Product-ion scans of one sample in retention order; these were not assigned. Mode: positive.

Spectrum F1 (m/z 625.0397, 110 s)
strong (>30%): 622.0293 623.0320
medium (5-30%): 540.0034 477.9903
weak (<5%): 558.0194 541.0093 455.9880 331.9547 475.9970 393.9709

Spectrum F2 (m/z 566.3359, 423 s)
strong (>30%): 566.3392 507.3265
medium (5-30%): 373.7888 240.2690 203.0750 509.3359 222.9208 426.9389 271.9913 345.0491 498.5998 378.7845 158.0143 508.3286 399.0636 344.8463

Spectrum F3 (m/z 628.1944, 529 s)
strong (>30%): 355.0711 223.0638 299.0681 225.0451 356.0714 359.0311 285.0099
medium (5-30%): 371.0990 303.0182 300.0657 281.0527 373.0733 268.9796 301.0640 282.0520 360.0175 341.0291 357.0714

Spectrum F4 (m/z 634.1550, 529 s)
strong (>30%): 634.1550
medium (5-30%): 357.0723 286.9986 301.0600 82.9464 363.0203 368.9024 486.6696 134.0106 374.8109 302.0557 136.0361 356.1070 421.0178 333.0272 227.0405 315.0089

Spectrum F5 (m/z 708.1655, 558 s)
strong (>30%): 708.1696
medium (5-30%): 284.8146 361.0323 299.0709 356.0780 369.0660 303.0187 523.5345 315.7708 355.0730 302.0701 622.0277 343.1191 289.0177 266.8215 268.9937 342.9412 585.0511

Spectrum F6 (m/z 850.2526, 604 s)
strong (>30%): 355.0692 359.0289 299.0613
medium (5-30%): 356.0711 373.0851 371.1050 285.0114 357.0677 429.0888 223.0625 445.1185 360.0261 281.0529 341.0189 303.0154 361.0250 300.0662 430.0877

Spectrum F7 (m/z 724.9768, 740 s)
strong (>30%): 701.9618 703.9590
medium (5-30%): 683.9539 702.9642 582.0211 681.9598 711.9544 685.9489 602.0226 724.9815 637.9431
weak (<5%): 663.9467 713.9584

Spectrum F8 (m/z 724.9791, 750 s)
strong (>30%): 701.9641 703.9603
medium (5-30%): 681.9584 711.9541 683.9511 582.0093 702.9503 685.9456 602.0236 663.9374 704.9556 665.9722 713.9462 684.9493 562.0207
weak (<5%): 601.9531 583.0374 572.1775

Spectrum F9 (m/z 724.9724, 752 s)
strong (>30%): 701.9557 703.9584
medium (5-30%): 683.9428 711.9496 582.0188 702.9654 681.9500 622.0322 637.9432 685.9550 519.7015 661.9377 469.1904 696.9634 561.0090 663.9389 684.9467 724.9673

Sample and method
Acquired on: impact
This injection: run type: blank; method: C18 RP-UHPLC, Bruker Maxis Impact, positive ESI
Dataset: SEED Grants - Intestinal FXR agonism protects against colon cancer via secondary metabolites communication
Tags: SEED Grants, Mouse, GNPS, Metabolomics
